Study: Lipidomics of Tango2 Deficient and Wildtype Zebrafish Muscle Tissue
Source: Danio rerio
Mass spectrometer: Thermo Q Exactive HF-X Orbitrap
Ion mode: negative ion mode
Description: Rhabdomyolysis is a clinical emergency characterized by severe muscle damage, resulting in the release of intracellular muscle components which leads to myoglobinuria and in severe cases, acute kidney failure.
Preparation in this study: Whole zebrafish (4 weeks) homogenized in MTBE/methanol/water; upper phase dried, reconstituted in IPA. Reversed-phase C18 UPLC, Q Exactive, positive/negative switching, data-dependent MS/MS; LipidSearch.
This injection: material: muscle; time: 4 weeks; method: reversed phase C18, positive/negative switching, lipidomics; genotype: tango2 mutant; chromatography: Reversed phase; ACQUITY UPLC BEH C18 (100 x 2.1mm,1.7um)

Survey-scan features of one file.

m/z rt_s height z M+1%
799.5781 535 4.4e5 - -
1616.0789 537 1.8e6 1 87
1666.0967 537 1.5e6 1 106
1579.0755 537 1.4e6 - -
658.4745 537 7.1e5 - -
1552.0583 537 7.1e5 1 109
1365.9805 537 4.6e5 - -
686.5244 537 4.1e5 - -
854.5577 538 1.9e6 1 60
748.5219 538 1.5e6 1 48
844.5518 538 1.2e6 1 53
828.5234 538 1.1e6 1 62
688.4942 538 1.0e6 1 43
1604.0896 538 8.5e5 1 108
906.5325 538 7.6e5 - -
551.5060 538 5.5e5 - -
1569.0692 538 4.2e5 - -
890.5753 539 1.8e6 - -
794.5387 539 9.5e5 - -
904.5211 539 9.2e5 1 71
790.5038 539 4.4e5 - -
784.5523 541 8.0e5 1 47
1173.7653 541 7.3e5 - -
772.4932 541 7.0e5 - -
724.5311 541 4.5e5 - -
628.0440 541 2.7e5 - -
699.4827 541 2.5e5 - -
722.4802 542 1.2e6 1 43
718.4839 542 8.7e5 - -
216.9829 542 4.4e5 - -
1692.1244 542 4.2e5 - -
481.0098 542 3.2e5 - -
370.9931 543 2.7e5 - -
806.5362 545 5.9e5 - -
721.5886 545 5.9e5 - -
648.0474 545 5.4e5 - -
793.5066 546 1.3e6 1 62
819.5202 546 7.0e5 - -
933.5532 546 6.1e5 - -
699.6203 546 4.7e5 - -
1574.0258 547 1.2e6 1 119
746.6118 547 1.1e6 - -
973.4433 547 1.0e6 1 61
804.5204 547 8.8e5 - -
1175.7830 547 7.7e5 1 63
683.6116 547 4.3e5 - -
845.4772 547 3.6e5 - -
968.5660 547 3.4e5 - -
1578.0595 549 1.8e6 1 106
1516.0447 549 7.6e5 1 115
932.4416 549 5.0e5 - -
549.5269 549 4.1e5 - -
1542.0575 550 1.6e6 1 116
439.3796 550 9.2e5 - -
607.5689 550 6.9e5 - -
830.5367 550 5.2e5 - -
353.2003 550 2.9e5 - -
1566.0635 551 2.0e6 1 127
698.4788 551 8.1e5 - -
229.0093 551 6.1e5 - -
715.6134 551 5.9e5 - -
879.5891 551 5.0e5 - -
840.5779 553 1.6e6 1 58
845.5216 553 1.0e6 - -
1668.1165 553 7.9e5 1 82
780.5564 553 7.8e5 - -
747.4989 553 7.1e5 - -
1639.0816 553 6.0e5 - -
218.9057 554 1.1e6 - -
301.6743 554 9.8e5 - -
867.5533 554 9.4e5 - -
1555.0723 554 7.3e5 1 98
630.0446 554 6.8e5 - -
1011.4829 554 5.7e5 1 92
919.5480 554 4.6e5 - -
1528.0489 554 4.2e5 - -
1616.0802 555 1.9e6 1 105
892.5343 555 1.9e6 1 65
1642.1002 555 1.9e6 1 100
1663.0834 555 1.9e6 1 83
815.5226 555 1.7e6 - -
721.4839 555 1.3e6 - -
1614.1143 555 1.1e6 1 105
1698.1219 555 1.1e6 1 121
1589.1024 555 8.6e5 1 62
1623.0933 555 6.9e5 - -
697.5311 556 2.2e6 1 52
710.6525 556 1.1e6 - -
301.2173 556 9.9e5 - -
1690.1006 556 9.7e5 - -
1674.1022 556 7.4e5 - -
207.1389 556 5.6e5 - -
757.5532 558 1.9e6 1 38
651.0564 558 7.8e5 - -
1647.1044 558 7.5e5 1 72
1682.1379 558 6.7e5 1 114
719.5885 559 1.9e6 1 51
709.6482 559 1.5e6 - -
796.5535 559 1.1e6 - -
1622.0935 559 8.2e5 - -
888.0653 559 5.2e5 - -
927.5989 560 1.9e6 - -
866.5763 560 9.0e5 - -
1597.0881 560 8.4e5 - -
737.5246 560 8.0e5 - -
1595.0882 562 1.9e6 - -
676.4941 562 1.7e6 - -
719.4905 562 1.7e6 - -
769.5038 562 9.0e5 - -
699.6193 562 7.9e5 - -
843.0633 562 7.8e5 - -
279.2330 562 6.7e5 - -
914.5250 562 5.7e5 - -
559.0358 562 5.4e5 - -
818.5346 563 2.0e6 - -
868.5354 563 1.9e6 1 52
820.5504 563 1.5e6 - -
792.5166 563 1.4e6 - -
1650.1119 563 1.3e6 1 76
849.5658 563 1.0e6 - -
816.5309 564 2.2e6 - -
768.4906 564 8.4e5 - -
695.4683 564 7.1e5 - -
1624.0916 564 6.5e5 - -
800.9493 564 6.3e5 - -
306.9991 564 5.1e5 - -
817.5357 566 2.1e6 - -
741.4701 566 2.0e6 - -
1573.0877 566 1.4e6 1 95
723.4992 566 1.1e6 - -
1599.1023 566 9.6e5 1 86
1532.0689 566 7.2e5 - -
843.5496 567 1.9e6 - -
894.5490 567 1.5e6 - -
277.2173 567 1.3e6 - -
724.5310 567 1.1e6 - -
1530.0614 567 1.1e6 - -
842.5756 567 9.9e5 - -
863.5156 567 9.4e5 - -
819.5381 567 8.8e5 - -
826.1244 567 7.4e5 - -
1013.4975 567 7.4e5 - -
725.6435 567 6.8e5 - -
892.5894 568 1.3e6 - -
706.4843 568 1.1e6 - -
281.2488 568 9.8e5 - -
581.0534 568 5.8e5 - -
1665.1050 569 1.5e6 1 86
878.5006 569 1.3e6 - -
1639.0839 569 8.4e5 1 97
854.0904 569 5.9e5 - -
830.4972 571 1.2e6 - -
806.5728 572 2.2e6 1 55
473.2833 572 1.9e6 - -
862.6024 572 1.2e6 - -
1565.9654 572 1.0e6 - -
579.0531 572 6.5e5 - -
811.5725 572 6.4e5 - -
619.5683 572 5.9e5 - -
216.9827 572 5.6e5 - -
906.5902 573 2.2e6 1 59
1672.1385 573 1.5e6 - -
745.6123 573 1.1e6 - -
1649.1153 573 7.4e5 - -
480.3102 575 8.3e5 - -
719.4669 575 8.0e5 - -
1037.4982 576 1.2e6 - -
255.2331 576 9.2e5 - -
1612.0943 576 9.1e5 - -
1597.1092 577 1.8e6 - -
1673.1303 577 1.2e6 1 99
920.6057 577 1.2e6 - -
1648.1163 577 1.0e6 - -
1665.9642 577 6.4e5 - -
1666.1433 578 1.7e6 1 129
1670.1335 578 1.4e6 1 117
836.5305 580 1.9e6 - -
775.5139 580 1.9e6 - -
843.5392 580 1.8e6 1 83
528.2400 580 1.8e6 - -
838.4375 580 1.3e6 - -
557.2305 580 1.1e6 - -
715.6153 580 1.0e6 - -
822.4873 580 9.2e5 - -
821.0804 580 8.2e5 - -
486.2810 581 2.1e6 - -
309.1745 581 2.1e6 - -
744.5001 581 2.0e6 - -
293.1795 581 1.9e6 - -
485.2742 581 1.9e6 - -
561.2292 581 1.8e6 - -
893.5690 581 1.8e6 - -
353.2007 581 1.7e6 - -
700.4943 581 1.6e6 - -
560.2299 581 1.4e6 - -
721.5858 582 1.6e6 - -
928.6074 582 1.3e6 - -
397.2266 582 9.1e5 - -
835.4717 583 1.6e6 - -
1573.1286 583 1.2e6 - -
